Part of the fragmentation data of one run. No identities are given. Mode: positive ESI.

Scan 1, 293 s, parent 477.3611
250.176 <999>
264.161 <331>
193.058 <318>
195.942 <318>
363.115 <311>
293.156 <304>
346.067 <284>
251.188 <258>
249.158 <245>
444.123 <205>

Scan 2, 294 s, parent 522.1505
369.119 <999>
382.128 <840>
370.109 <531>
370.132 <476>
371.127 <444>
431.097 <420>
269.091 <357>
163.005 <349>
237.092 <349>
254.095 <349>

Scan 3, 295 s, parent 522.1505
369.121 <999>
382.128 <537>
267.098 <250>
383.137 <201>
520.307 <201>
139.018 <190>
237.970 <190>
196.991 <186>
138.013 <179>
262.185 <179>

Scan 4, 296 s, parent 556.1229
405.082 <999>
196.997 <958>
175.135 <937>
148.040 <916>
287.148 <895>
212.164 <853>
309.073 <853>
196.848 <812>
217.259 <812>
265.162 <791>

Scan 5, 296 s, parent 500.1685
245.119 <999>
203.070 <857>
360.142 <659>
233.116 <506>
273.114 <451>
316.150 <406>
190.061 <371>
161.062 <319>
175.076 <316>
177.053 <288>

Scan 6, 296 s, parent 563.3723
563.376 <999>
561.350 <691>
464.419 <265>
370.931 <253>
294.862 <240>
176.997 <234>
251.188 <234>
222.910 <228>
101.948 <222>
342.054 <222>

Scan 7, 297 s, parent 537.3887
265.093 <999>
359.989 <431>
168.095 <384>
513.619 <360>
248.297 <312>
360.189 <296>
170.029 <288>
162.908 <280>
173.076 <256>
248.909 <256>

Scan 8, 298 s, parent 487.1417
322.105 <999>
146.055 <378>
296.096 <367>
239.074 <297>
278.862 <259>
148.071 <254>
223.071 <248>
165.067 <243>
267.075 <243>
293.214 <243>

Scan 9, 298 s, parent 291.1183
203.072 <999>
190.064 <654>
116.068 <361>
198.026 <335>
217.086 <308>
144.059 <287>
141.074 <282>
204.072 <276>
273.142 <271>
142.076 <266>

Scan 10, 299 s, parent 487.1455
146.061 <999>
296.099 <999>
239.071 <707>
322.109 <313>
323.112 <302>
183.082 <284>
174.056 <220>
240.079 <220>
99.006 <217>
118.066 <199>

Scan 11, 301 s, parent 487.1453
146.061 <999>
296.094 <728>
174.055 <724>
322.108 <724>
239.071 <717>
251.071 <556>
147.065 <457>
252.077 <300>
165.067 <296>
323.113 <289>

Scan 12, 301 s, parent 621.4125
621.420 <999>
288.202 <181>
237.077 <164>
497.052 <145>
250.186 <125>
273.175 <122>
485.867 <122>
243.091 <112>
404.934 <112>
619.041 <108>

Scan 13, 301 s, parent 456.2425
356.191 <999>
191.121 <909>
357.193 <679>
200.950 <579>
277.906 <579>
221.122 <539>
193.044 <519>
201.124 <500>
365.086 <500>
356.256 <490>

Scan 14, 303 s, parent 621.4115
621.419 <999>
439.942 <26>
144.083 <25>
273.166 <25>
333.658 <25>
251.184 <24>
378.056 <24>
273.118 <23>
563.082 <23>
619.461 <23>

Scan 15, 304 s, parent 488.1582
158.022 <999>
432.096 <855>
488.161 <483>
146.065 <466>
233.082 <466>
287.233 <390>
277.043 <364>
239.153 <356>
296.111 <356>
202.051 <347>

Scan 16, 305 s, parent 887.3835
444.202 <999>
388.139 <520>
445.204 <362>
233.082 <182>
389.145 <93>
156.066 <74>
329.141 <54>
128.073 <49>
330.157 <48>
446.211 <46>

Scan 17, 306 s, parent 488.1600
158.020 <999>
116.990 <701>
160.040 <537>
333.105 <537>
433.103 <537>
483.185 <395>
179.071 <388>
295.850 <380>
432.114 <380>
112.077 <365>

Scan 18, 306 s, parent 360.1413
203.071 <999>
217.087 <392>
190.062 <331>
217.120 <316>
233.115 <286>
201.073 <276>
245.113 <263>
161.062 <258>
137.059 <218>
177.051 <197>

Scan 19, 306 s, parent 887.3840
444.203 <999>
388.140 <554>
233.080 <235>
445.203 <209>
389.142 <194>
156.067 <135>
446.205 <72>
273.074 <65>
234.085 <60>
390.144 <39>

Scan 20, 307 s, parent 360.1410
203.071 <999>
233.117 <497>
177.058 <373>
217.087 <322>
231.064 <238>
147.083 <232>
234.117 <223>
187.076 <199>
190.065 <196>
131.082 <187>

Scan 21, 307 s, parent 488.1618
158.018 <999>
160.037 <628>
488.163 <515>
334.101 <490>
432.091 <408>
189.080 <346>
287.054 <346>
157.073 <327>
325.122 <327>
271.004 <308>

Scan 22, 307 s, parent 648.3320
265.098 <999>
293.095 <627>
266.101 <290>
466.196 <176>
294.089 <162>
234.083 <150>
117.070 <148>
483.141 <148>
294.063 <133>
538.098 <131>

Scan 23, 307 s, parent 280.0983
172.033 <999>
155.024 <873>
110.973 <702>
160.085 <657>
158.055 <594>
142.066 <567>
203.056 <558>
157.020 <513>
180.044 <513>
123.030 <495>

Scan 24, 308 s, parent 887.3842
444.204 <999>
388.138 <518>
233.082 <249>
445.206 <159>
389.143 <125>
329.142 <125>
489.174 <100>
156.064 <98>
527.126 <81>
390.150 <66>

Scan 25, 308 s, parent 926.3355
444.203 <999>
388.141 <527>
921.997 <327>
445.208 <325>
389.141 <307>
233.082 <202>
923.011 <184>
273.080 <152>
446.219 <111>
329.146 <91>

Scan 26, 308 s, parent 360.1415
203.070 <999>
177.053 <698>
218.090 <455>
191.028 <441>
159.084 <411>
217.115 <404>
185.105 <389>
291.131 <382>
215.067 <375>
257.124 <367>

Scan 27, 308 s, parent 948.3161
505.140 <999>
506.145 <779>
466.186 <513>
507.141 <177>
319.062 <150>
467.186 <126>
488.170 <103>
445.207 <101>
320.071 <94>
469.903 <91>

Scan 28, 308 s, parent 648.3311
293.094 <999>
265.098 <550>
406.179 <486>
640.592 <354>
292.849 <328>
130.084 <307>
646.337 <307>
178.121 <248>
408.087 <233>
510.173 <233>

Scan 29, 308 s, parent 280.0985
130.063 <999>
175.031 <802>
157.022 <766>
233.085 <591>
165.067 <554>
174.022 <547>
120.026 <489>
166.026 <438>
116.063 <423>
136.005 <423>

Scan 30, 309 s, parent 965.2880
437.151 <999>
483.158 <811>
188.070 <377>
438.152 <299>
130.066 <296>
484.159 <183>
200.094 <124>
159.091 <95>
251.074 <93>
131.070 <87>

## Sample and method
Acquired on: maXis
Study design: Spectral library of NIH Natural Product Library compounds, each acquired as a single pure compound at 10 µM in methanol by LC-MS/MS. There is no biological comparison; the runs serve as reference spectra.
Method: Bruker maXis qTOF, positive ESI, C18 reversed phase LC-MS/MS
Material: natural product library compound MLS001162685
Run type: standard
Title: NIH Natural Products Library
